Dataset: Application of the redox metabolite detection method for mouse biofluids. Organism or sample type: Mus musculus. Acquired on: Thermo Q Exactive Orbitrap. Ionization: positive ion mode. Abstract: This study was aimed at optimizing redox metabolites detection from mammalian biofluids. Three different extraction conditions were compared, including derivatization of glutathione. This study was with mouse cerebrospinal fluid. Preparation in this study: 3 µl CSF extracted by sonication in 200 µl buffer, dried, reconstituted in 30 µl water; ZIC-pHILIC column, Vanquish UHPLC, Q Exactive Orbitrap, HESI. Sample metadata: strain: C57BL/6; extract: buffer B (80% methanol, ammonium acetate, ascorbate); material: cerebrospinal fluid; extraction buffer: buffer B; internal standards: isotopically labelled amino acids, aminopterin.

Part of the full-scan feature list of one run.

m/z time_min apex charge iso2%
200.045 5.54 2.3e4 - -
232.014 5.54 2.3e4 - -
217.107 5.54 2.0e4 - -
74.097 5.56 7.8e4 - -
372.065 5.56 7.6e4 - -
493.350 5.56 6.2e4 - -
343.188 5.56 1.8e4 - -
217.068 5.59 5.7e4 - -
444.308 5.59 3.9e4 - -
181.040 5.59 3.3e4 - -
120.102 5.59 3.2e4 - -
176.066 5.59 2.9e4 - -
377.326 5.59 2.6e4 - -
154.134 5.59 2.1e4 - -
269.124 5.59 2.1e4 - -
521.381 5.61 5.1e4 - -
178.035 5.61 3.4e4 - -
356.221 5.61 2.7e4 - -
316.188 5.61 2.4e4 - -
879.817 5.61 2.2e4 - -
133.105 5.64 3.5e4 - -
527.434 5.64 2.3e4 - -
165.113 5.64 2.0e4 - -
159.076 5.66 4.8e4 - -
685.201 5.66 3.4e4 - -
159.157 5.66 3.2e4 - -
275.163 5.66 2.4e4 - -
241.099 5.66 2.4e4 - -
122.060 5.66 2.3e4 - -
483.408 5.66 2.3e4 - -
193.122 5.66 2.2e4 - -
183.083 5.69 3.8e4 - -
158.045 5.69 3.3e4 - -
201.050 5.71 3.3e4 - -
226.097 5.71 2.6e4 - -
849.770 5.74 3.0e4 - -
202.071 5.74 2.8e4 - -
422.383 5.74 2.5e4 - -
198.087 5.76 9.3e4 - -
233.113 5.76 4.3e4 - -
171.124 5.76 3.6e4 - -
234.917 5.76 3.4e4 - -
665.465 5.76 3.0e4 - -
407.184 5.76 2.9e4 - -
932.858 5.76 2.7e4 - -
366.321 5.76 2.6e4 - -
215.066 5.76 2.2e4 - -
601.522 5.76 2.2e4 - -
294.263 5.76 2.1e4 - -
284.294 5.76 2.0e4 - -
74.060 5.76 1.9e4 - -
165.051 5.79 3.9e4 - -
851.786 5.79 3.0e4 - -
332.005 5.79 2.8e4 - -
712.642 5.79 2.5e4 - -
229.199 5.79 2.4e4 - -
215.102 5.79 2.4e4 - -
280.162 5.82 2.8e4 - -
241.079 5.82 2.7e4 - -
152.071 5.82 2.6e4 - -
144.927 5.84 7.1e4 - -
278.087 5.84 4.8e4 - -
186.076 5.84 4.0e4 - -
322.909 5.84 3.4e4 - -
314.146 5.84 2.9e4 - -
180.102 5.84 2.4e4 - -
832.238 5.84 2.3e4 - -
235.154 5.84 2.1e4 - -
128.071 5.87 2.4e4 - -
195.038 5.89 9.6e4 - -
244.932 5.89 3.4e4 - -
557.246 5.89 2.9e4 - -
197.154 5.89 2.3e4 - -
190.071 5.89 2.2e4 - -
193.159 5.89 2.1e4 - -
154.050 5.89 1.8e4 - -
357.282 5.92 4.1e4 - -
341.218 5.92 3.4e4 - -
184.064 5.92 3.1e4 - -
183.083 5.92 3.1e4 - -
228.207 5.92 2.6e4 - -
126.091 5.92 2.5e4 - -
535.264 5.92 2.5e4 - -
222.113 5.92 2.3e4 - -
171.040 5.94 4.2e4 - -
332.999 5.94 3.2e4 - -
404.235 5.94 3.0e4 - -
142.086 5.94 2.7e4 - -
483.408 5.94 2.1e4 - -
129.105 5.94 2.0e4 - -
254.175 5.94 2.0e4 - -
138.116 5.97 7.5e4 - -
188.055 5.97 3.6e4 - -
794.720 5.97 3.0e4 - -
127.073 5.97 2.8e4 - -
291.069 5.97 2.5e4 - -
293.074 5.99 6.5e4 - -
213.087 5.99 4.8e4 - -
439.381 5.99 3.2e4 - -
91.054 5.99 2.9e4 - -
425.363 5.99 2.5e4 - -
253.079 6.02 7.5e4 - -
851.786 6.02 3.2e4 - -
106.086 6.02 2.9e4 - -
378.357 6.02 2.9e4 - -
178.131 6.02 2.7e4 - -
461.272 6.02 2.7e4 - -
115.112 6.02 2.6e4 - -
224.185 6.02 2.0e4 - -
823.755 6.02 2.0e4 - -
175.071 6.04 4.9e4 - -
213.196 6.04 2.2e4 - -
277.237 6.07 2.9e4 - -
426.209 6.07 2.7e4 - -
164.092 6.09 4.3e4 - -
261.121 6.09 4.3e4 - -
170.117 6.09 3.3e4 - -
220.177 6.09 3.1e4 - -
657.584 6.09 2.7e4 - -
300.201 6.09 2.5e4 - -
87.092 6.09 2.4e4 - -
155.069 6.12 5.4e4 - -
253.179 6.12 3.3e4 - -
131.118 6.12 2.9e4 - -
227.043 6.12 2.8e4 - -
417.238 6.12 2.6e4 - -
192.087 6.12 2.4e4 - -
165.113 6.12 2.4e4 - -
109.063 6.14 5.5e4 - -
334.338 6.14 4.0e4 - -
84.044 6.14 3.6e4 - -
307.113 6.14 3.4e4 - -
104.053 6.14 3.3e4 - -
654.564 6.14 3.2e4 - -
317.149 6.14 3.1e4 - -
275.258 6.14 3.0e4 - -
278.268 6.14 2.9e4 - -
277.179 6.14 2.9e4 - -
144.081 6.14 2.8e4 - -
171.076 6.17 6.9e4 - -
185.056 6.17 5.6e4 - -
146.060 6.17 5.4e4 - -
158.068 6.17 5.3e4 - -
250.051 6.17 4.6e4 - -
231.995 6.17 2.9e4 - -
198.040 6.17 2.9e4 - -
220.182 6.17 2.5e4 - -
132.081 6.17 2.4e4 - -
294.263 6.17 2.0e4 - -
234.144 6.19 8.6e4 - -
194.048 6.19 5.9e4 - -
159.092 6.19 3.6e4 - -
176.038 6.19 3.5e4 - -
227.079 6.22 5.3e4 - -
243.053 6.22 3.5e4 - -
284.331 6.22 3.0e4 - -
183.149 6.22 2.4e4 - -
185.154 6.22 2.3e4 - -
162.099 6.22 2.3e4 - -
528.964 6.22 2.2e4 - -
686.200 6.22 2.1e4 - -
371.315 6.24 8.8e4 - -
318.950 6.24 8.6e4 - -
443.017 6.24 7.2e4 - -
333.092 6.24 4.1e4 - -
204.050 6.24 3.9e4 - -
247.226 6.24 3.2e4 - -
288.253 6.24 3.0e4 - -
172.966 6.24 2.8e4 - -
109.101 6.24 2.4e4 - -
142.097 6.27 8.8e4 - -
380.983 6.27 8.7e4 - -
211.021 6.27 5.6e4 - -
289.273 6.27 3.9e4 - -
176.113 6.27 3.7e4 - -
285.200 6.27 3.7e4 - -
155.081 6.27 3.1e4 - -
333.299 6.27 2.9e4 - -
214.191 6.27 2.8e4 - -
147.076 6.27 2.8e4 - -
601.522 6.27 2.7e4 - -
466.918 6.27 2.7e4 - -
426.209 6.27 2.7e4 - -
103.956 6.27 2.5e4 - -
473.102 6.27 2.1e4 - -
248.977 6.29 6.9e4 - -
174.124 6.29 6.6e4 - -
186.944 6.29 3.5e4 - -
225.196 6.29 3.3e4 - -
510.311 6.29 3.1e4 - -
191.111 6.29 3.1e4 - -
138.076 6.29 2.9e4 - -
425.363 6.29 2.0e4 - -
214.993 6.32 3.7e4 - -
590.997 6.32 3.4e4 - -
154.086 6.32 2.9e4 - -
712.642 6.32 2.8e4 - -
123.080 6.32 2.6e4 - -
180.087 6.32 2.6e4 - -
122.060 6.34 2.6e4 - -
